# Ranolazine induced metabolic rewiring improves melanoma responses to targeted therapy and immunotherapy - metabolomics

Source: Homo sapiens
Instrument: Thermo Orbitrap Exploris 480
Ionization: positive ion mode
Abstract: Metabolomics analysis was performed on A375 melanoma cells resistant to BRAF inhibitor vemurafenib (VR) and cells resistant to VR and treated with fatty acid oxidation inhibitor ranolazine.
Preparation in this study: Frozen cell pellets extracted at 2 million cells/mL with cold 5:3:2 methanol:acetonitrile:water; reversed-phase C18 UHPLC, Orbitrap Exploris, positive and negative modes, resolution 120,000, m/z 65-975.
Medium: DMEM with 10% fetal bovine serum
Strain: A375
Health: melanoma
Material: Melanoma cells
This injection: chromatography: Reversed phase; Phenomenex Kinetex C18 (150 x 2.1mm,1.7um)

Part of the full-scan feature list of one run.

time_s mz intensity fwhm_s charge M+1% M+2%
195 110.020 5.7e5 2 - - -
195 90.977 7.3e4 16 - - -
196 87.092 7.6e5 4 - - -
196 128.118 5.9e5 4 - - -
196 97.076 4.4e5 5 - - -
196 126.103 4.2e5 3 1 7 3
196 163.098 4.2e5 2 - - -
196 111.092 4.1e5 5 - - -
196 112.087 3.1e5 3 - - -
196 101.035 1.2e5 3 - - -
196 131.082 1.1e5 3 - - -
196 140.118 9.9e4 2 - - -
196 125.107 8.6e4 5 - - -
196 101.107 7.6e4 5 - - -
196 100.039 9.9e4 4 - - -
196 129.066 9.9e4 3 - - -
196 70.065 1.7e5 5 - - -
196 100.063 1.5e5 2 - - -
196 115.050 8.2e4 4 - - -
197 110.020 6.2e5 2 - - -
197 163.098 4.0e5 2 - - -
197 110.522 5.7e4 6 - - -
197 146.980 2.3e5 4 - - -
197 111.020 2.1e5 5 - - -
197 161.082 1.7e5 5 - - -
197 117.066 5.6e4 3 - - -
197 628.195 7.4e4 2 1 46 -
198 227.410 6.2e4 11 - - -
198 213.142 3.8e4 25 - - -
198 642.192 7.0e4 2 1 31 -
199 128.118 5.7e5 1 - - -
199 126.103 4.2e5 1 - - -
199 110.071 3.8e5 1 - - -
199 138.103 1.8e5 2 - - -
199 248.148 1.5e5 14 - - -
199 169.145 1.2e5 4 - - -
199 114.103 1.1e5 4 - - -
199 121.064 1.1e5 3 - - -
199 137.082 6.8e4 2 - - -
199 130.134 4.8e4 2 - - -
199 183.160 3.9e4 6 - - -
200 84.064 5.7e4 2 - - -
200 84.510 1.8e5 1 - - -
200 774.601 2.8e5 3 1 46 -
200 386.275 2.1e5 5 2 43 -
200 744.590 1.7e5 2 1 46 13
200 745.558 1.5e5 2 - - -
200 701.560 8.6e4 2 - - -
200 755.542 5.3e4 2 - - -
200 268.661 4.3e4 9 - - -
200 764.558 3.9e4 2 1 59 -
200 739.606 4.7e5 3 1 50 11
200 746.570 4.3e5 2 1 43 18
200 750.544 3.1e5 3 1 51 -
200 772.585 3.0e5 2 1 37 -
200 730.539 2.8e5 3 - - -
200 806.570 2.2e5 3 - - -
200 725.531 2.2e5 2 - - -
200 704.523 2.2e5 2 1 34 11
200 792.554 2.2e5 3 - - -
200 810.602 2.1e5 2 1 61 -
200 718.575 1.7e5 3 1 36 -
200 752.560 1.6e5 2 - - -
200 742.539 1.5e5 4 - - -
200 565.429 1.5e5 4 2 93 -
200 794.606 1.3e5 3 1 62 23
200 84.621 1.2e5 2 - - -
200 836.617 1.2e5 2 1 46 28
200 812.617 1.1e5 2 1 48 -
200 678.507 1.1e5 3 - - -
200 87.401 1.0e5 2 - - -
200 376.342 9.3e4 2 1 22 -
200 781.557 9.0e4 2 - - -
200 267.268 8.3e4 3 - - -
200 768.589 8.2e4 3 1 63 -
200 777.563 6.8e4 2 1 44 -
200 738.543 6.7e4 1 1 29 -
200 800.617 6.5e4 3 1 47 -
200 538.520 6.2e4 6 1 51 -
200 720.554 6.2e4 3 1 53 -
200 717.526 5.0e4 1 - - -
200 783.069 5.0e4 2 - - -
200 81.619 4.8e4 3 - - -
200 87.512 4.6e4 2 - - -
200 689.559 4.5e4 2 1 28 -
200 249.148 4.2e4 1 - - -
200 785.589 4.2e4 3 - - -
201 406.788 4.5e4 4 2 57 -
201 248.649 4.0e4 11 - - -
202 175.098 7.6e4 2 - - -
203 685.436 7.0e4 14 1 56 -
203 560.501 8.0e4 7 - - -
203 100.063 1.5e5 1 - - -
203 140.068 1.5e5 12 - - -
204 175.098 7.3e4 2 - - -
204 163.098 6.5e5 8 - - -
206 559.518 3.9e4 12 - - -
206 146.980 2.4e5 20 - - -
207 647.392 5.4e5 11 - - -
207 144.982 5.2e5 7 - - -
207 693.398 4.1e4 5 - - -
207 663.366 8.8e4 11 - - -
207 125.107 1.1e5 5 - - -
207 704.452 6.8e4 10 1 57 -
208 129.066 9.7e4 4 - - -
208 142.098 5.4e4 2 - - -
208 156.077 4.6e4 1 - - -
208 163.098 6.6e5 3 - - -
208 136.087 3.5e5 1 - - -
208 648.396 2.2e5 12 1 28 -
208 151.098 1.6e5 9 - - -
208 109.076 1.2e5 6 - - -
208 120.056 1.1e5 1 - - -
208 150.103 9.8e4 6 - - -
208 76.039 9.7e4 2 - - -
208 86.079 9.5e4 2 - - -
208 124.051 9.0e4 2 - - -
208 137.082 8.3e4 4 - - -
208 154.097 7.6e4 1 - - -
208 134.071 7.4e4 2 - - -
208 108.056 6.8e4 3 - - -
208 135.067 4.1e4 3 - - -
209 310.310 8.2e4 2 1 19 -
210 154.134 8.7e4 5 - - -
210 206.140 6.5e4 10 - - -
210 196.156 6.0e4 9 - - -
210 87.092 8.5e5 2 1 4 -
210 128.118 7.0e5 2 1 8 -
210 97.076 6.4e5 2 1 5 -
210 126.103 5.5e5 6 1 5 -
210 95.061 5.0e5 2 1 5 -
210 111.092 4.5e5 5 1 7 5
210 110.071 4.5e5 4 - - -
210 112.087 3.9e5 9 1 5 -
210 122.071 3.8e5 2 - - -
210 98.071 3.1e5 2 - - -
210 96.068 2.9e5 1 - - -
210 84.081 2.9e5 2 - - -
210 101.071 2.6e5 4 - - -
210 138.103 2.0e5 2 - - -
210 161.082 2.0e5 3 1 9 -
210 82.053 1.9e5 4 - - -
210 96.056 1.9e5 2 - - -
210 70.065 1.7e5 2 - - -
210 167.093 1.6e5 10 - - -
210 140.118 1.5e5 2 - - -
210 101.035 1.5e5 2 - - -
210 100.063 1.4e5 1 - - -
210 131.082 1.2e5 2 - - -
210 72.044 1.2e5 3 - - -
210 148.087 1.2e5 3 - - -
210 100.039 1.2e5 2 - - -
210 138.066 1.1e5 2 - - -
210 121.064 1.1e5 2 - - -
210 135.079 1.1e5 2 - - -
210 175.098 1.0e5 3 - - -
210 108.068 9.5e4 2 - - -
210 72.081 9.1e4 2 - - -
210 114.103 9.0e4 8 - - -
210 101.107 8.2e4 9 - - -
210 152.082 8.1e4 1 - - -
210 200.093 7.8e4 3 - - -
210 149.095 7.7e4 2 - - -
210 115.050 7.5e4 3 - - -
210 143.082 7.1e4 3 - - -
210 117.066 5.8e4 4 - - -
210 139.098 5.4e4 2 - - -
210 165.077 5.2e4 3 - - -
210 177.077 4.5e4 1 - - -
210 147.067 4.2e4 5 - - -
210 84.056 4.0e4 4 - - -
210 141.066 4.0e4 4 - - -
210 79.029 9.6e4 23 - - -
210 142.134 6.6e4 5 - - -
210 204.124 4.9e4 8 - - -
210 210.171 3.9e4 9 - - -
211 192.124 8.2e4 1 - - -
211 178.134 4.7e4 1 - - -
211 193.145 4.4e4 14 - - -
212 144.982 4.3e5 5 - - -
213 155.129 1.5e5 12 - - -
213 177.113 1.2e5 5 - - -
213 181.145 7.6e4 12 - - -
213 381.298 1.4e5 3 1 18 -
213 179.129 1.0e5 2 - - -
213 739.606 4.7e4 5 1 36 -
213 599.449 4.0e4 3 - - -
213 441.355 8.1e4 3 1 27 -
213 594.494 7.3e4 3 - - -
213 622.370 6.5e4 2 - - -
214 640.421 4.5e5 2 1 39 -
214 491.337 7.6e4 2 1 38 -
214 654.437 7.0e4 2 - - -
214 683.463 6.4e4 1 1 45 -
214 727.453 5.7e4 2 - - -
214 681.448 5.7e4 2 - - -
214 676.421 7.4e5 2 1 42 12
214 68.818 2.1e5 2 - - -
214 68.268 1.1e5 2 - - -
214 68.930 8.3e4 2 - - -
214 473.326 4.1e4 2 - - -
214 68.379 4.0e4 2 - - -
214 635.335 4.9e5 2 1 42 6
215 778.537 1.3e5 9 - - -
215 810.598 7.4e4 4 - - -
215 955.591 6.8e4 2 1 66 -
215 950.635 4.3e4 2 1 68 -
216 110.522 4.8e4 4 - - -
216 776.521 4.0e4 10 - - -
216 163.098 8.1e5 1 1 8 -
216 179.093 4.6e5 1 1 13 -
216 100.063 2.8e5 1 - - -
216 176.106 2.0e5 2 - - -
216 202.109 1.7e5 1 - - -
216 160.074 1.3e5 1 - - -
216 200.093 8.3e4 1 - - -
216 174.090 7.7e4 2 - - -
216 152.082 7.4e4 1 - - -
216 257.267 5.8e4 1 - - -
216 124.051 4.7e4 2 - - -
216 220.119 4.3e4 2 - - -
216 385.346 4.0e4 2 - - -
216 808.583 6.4e5 13 - - -
216 828.552 1.1e5 9 1 42 -
216 810.597 6.3e4 2 - - -
216 758.559 4.5e4 3 - - -
216 790.573 3.9e4 8 - - -
217 798.541 6.3e4 9 - - -
217 640.195 4.5e4 7 1 61 -
217 796.582 8.8e4 11 - - -
217 726.505 8.1e4 13 1 45 -
217 86.952 6.9e4 9 - - -
217 779.540 5.8e4 9 - - -
217 665.533 4.4e4 9 1 43 103
217 816.588 5.4e4 10 1 53 -
217 854.568 4.2e4 4 1 61 -
218 809.586 2.8e5 14 - - -
218 752.521 1.0e5 16 1 56 -
218 381.131 9.3e4 14 - - -
218 578.439 7.2e4 3 1 35 -
218 766.572 6.5e4 9 - - -
218 802.536 5.8e4 9 - - -
218 740.557 5.4e4 11 - - -
219 532.470 4.8e4 5 1 45 -
219 95.061 3.5e5 2 - - -
219 98.071 2.2e5 2 - - -
219 96.068 2.0e5 4 - - -
219 96.056 1.1e5 8 - - -
219 100.039 1.1e5 4 - - -
219 112.051 3.9e4 3 - - -
220 536.166 5.9e5 6 1 40 27
220 121.064 1.0e5 6 - - -
220 227.407 8.0e4 6 - - -
220 141.085 5.5e4 4 - - -
220 203.091 4.6e4 9 - - -
221 123.079 8.8e5 4 1 8 -
221 140.082 7.7e5 2 - - -
221 126.103 4.6e5 2 1 6 3
221 107.061 2.2e5 6 - - -
221 135.079 9.6e4 6 - - -
221 114.103 9.3e4 6 - - -
221 120.056 7.7e4 6 - - -
221 101.107 7.3e4 4 - - -
221 164.101 6.6e4 4 - - -
221 161.082 2.5e5 3 1 6 -
221 166.097 2.0e5 6 - - -
221 202.109 1.9e5 4 - - -
221 167.129 1.8e5 4 - - -
221 175.098 1.7e5 2 - - -
221 177.113 1.5e5 3 - - -
221 200.093 1.3e5 2 - - -
221 188.093 9.1e4 1 - - -
221 179.129 9.1e4 5 - - -
221 190.109 9.0e4 2 - - -
221 181.145 8.6e4 2 - - -
221 204.124 6.3e4 3 - - -
221 176.093 6.3e4 3 - - -
221 180.096 6.0e4 2 - - -
221 216.124 5.0e4 2 - - -
221 191.129 4.9e4 2 - - -
221 229.120 4.7e4 2 - - -
221 810.590 4.5e4 2 - - -
221 222.171 4.3e4 3 - - -
221 191.093 4.0e4 7 - - -
221 181.108 4.0e4 7 - - -
222 152.118 1.1e5 4 - - -
222 160.074 9.4e4 5 - - -
222 189.113 6.9e4 2 - - -
222 313.274 5.8e4 3 - - -
222 197.103 5.7e4 8 - - -
222 220.156 3.9e4 5 - - -
222 294.155 4.1e4 10 - - -
222 100.063 2.0e5 1 - - -
222 277.128 1.8e5 26 - - -
223 163.098 4.9e5 3 - - -
224 82.053 1.5e5 6 - - -
224 124.063 4.2e4 2 - - -
224 112.051 4.1e4 3 - - -
224 94.053 4.0e4 6 - - -
224 681.448 1.3e5 1 - - -
224 628.421 9.1e4 3 1 39 -
224 597.379 3.4e5 4 1 32 -
224 68.379 1.6e5 4 - - -
224 617.415 1.2e5 3 - - -
225 75.158 1.9e5 2 - - -
225 75.270 8.5e4 2 - - -
225 82.056 4.5e4 3 - - -
225 163.098 5.1e5 3 - - -
225 68.268 4.2e5 4 - - -
225 111.020 2.6e5 3 - - -
225 149.023 2.2e5 3 - - -
225 658.431 6.2e4 1 - - -
225 71.158 5.7e4 2 - - -
225 113.964 5.3e4 2 - - -
225 130.533 4.8e4 1 - - -
225 177.077 4.7e4 2 - - -
226 681.448 2.4e5 2 1 42 -
226 654.437 2.1e5 2 - - -
226 481.254 9.0e4 2 - - -
226 208.156 8.9e4 3 - - -
226 279.159 7.9e4 3 - - -
226 110.522 6.9e4 2 - - -
226 665.416 3.3e5 2 1 49 -
226 109.076 1.2e5 2 - - -
226 709.443 1.1e5 1 1 60 -
226 190.957 5.6e4 2 - - -
226 97.076 8.7e5 2 - - -
226 110.071 8.1e5 2 - - -
226 655.432 7.4e5 1 1 34 -
226 153.113 7.0e5 2 - - -
226 112.087 6.6e5 2 - - -
226 727.453 5.3e5 1 1 37 -
226 165.113 4.6e5 2 - - -
226 113.107 4.0e5 2 - - -
226 155.129 3.7e5 2 - - -
226 68.818 3.6e5 4 - - -
226 151.098 3.4e5 2 - - -
226 122.071 3.4e5 2 - - -
226 167.129 3.4e5 2 - - -
226 70.065 3.3e5 2 - - -
226 131.082 3.2e5 1 - - -
226 99.092 2.9e5 2 - - -
226 217.105 2.7e5 4 - - -
226 129.066 2.6e5 1 - - -
226 138.103 2.5e5 2 - - -
226 169.145 2.4e5 3 - - -
226 149.082 2.4e5 2 - - -
226 125.071 2.3e5 2 - - -
226 136.087 2.3e5 2 - - -
226 101.035 2.2e5 2 - - -
226 683.464 2.1e5 2 1 57 -
226 115.050 1.9e5 2 - - -
226 88.076 1.9e5 11 - - -
226 194.140 1.9e5 2 - - -
226 152.118 1.8e5 2 - - -
226 114.103 1.7e5 2 - - -
226 72.081 1.6e5 2 - - -
226 103.087 1.5e5 3 - - -
226 115.087 1.5e5 3 - - -
226 180.124 1.4e5 2 - - -
226 229.137 1.4e5 2 - - -
226 154.134 1.4e5 2 - - -
226 150.103 1.4e5 2 - - -
226 181.145 1.4e5 2 - - -
226 196.156 1.3e5 3 - - -
226 125.107 1.3e5 2 - - -
226 740.521 1.3e5 3 1 48 -
226 179.129 1.3e5 3 - - -
226 192.124 1.3e5 3 - - -
226 178.109 1.3e5 3 - - -
226 722.474 1.2e5 2 - - -
226 724.491 1.2e5 2 - - -
226 86.097 1.2e5 2 - - -
226 229.141 1.2e5 4 - - -
226 142.134 1.1e5 2 - - -
226 687.348 1.0e5 2 - - -
226 130.134 9.2e4 3 - - -
226 170.092 8.7e4 1 - - -
226 139.098 7.6e4 1 - - -
226 116.107 7.6e4 2 - - -
226 152.082 6.6e4 2 - - -
226 697.442 6.5e4 1 - - -
226 491.337 6.0e4 3 - - -
226 188.958 5.9e4 2 - - -
226 737.474 5.1e4 1 - - -
226 71.060 4.7e4 3 - - -
227 803.543 5.4e5 2 1 68 24
227 750.544 3.9e5 5 - - -
227 141.102 3.1e5 2 - - -
227 243.942 3.1e5 1 - - -
227 679.432 2.8e5 3 1 44 -
227 454.293 1.9e5 2 - - -
227 127.087 1.9e5 3 - - -
227 107.967 1.9e5 1 - - -
227 772.525 1.8e5 3 1 51 -
227 448.291 1.8e5 1 - - -
227 790.538 1.7e5 2 1 69 -
227 918.542 1.6e5 1 1 46 -
227 194.115 1.6e5 2 - - -
227 71.382 1.5e5 1 - - -
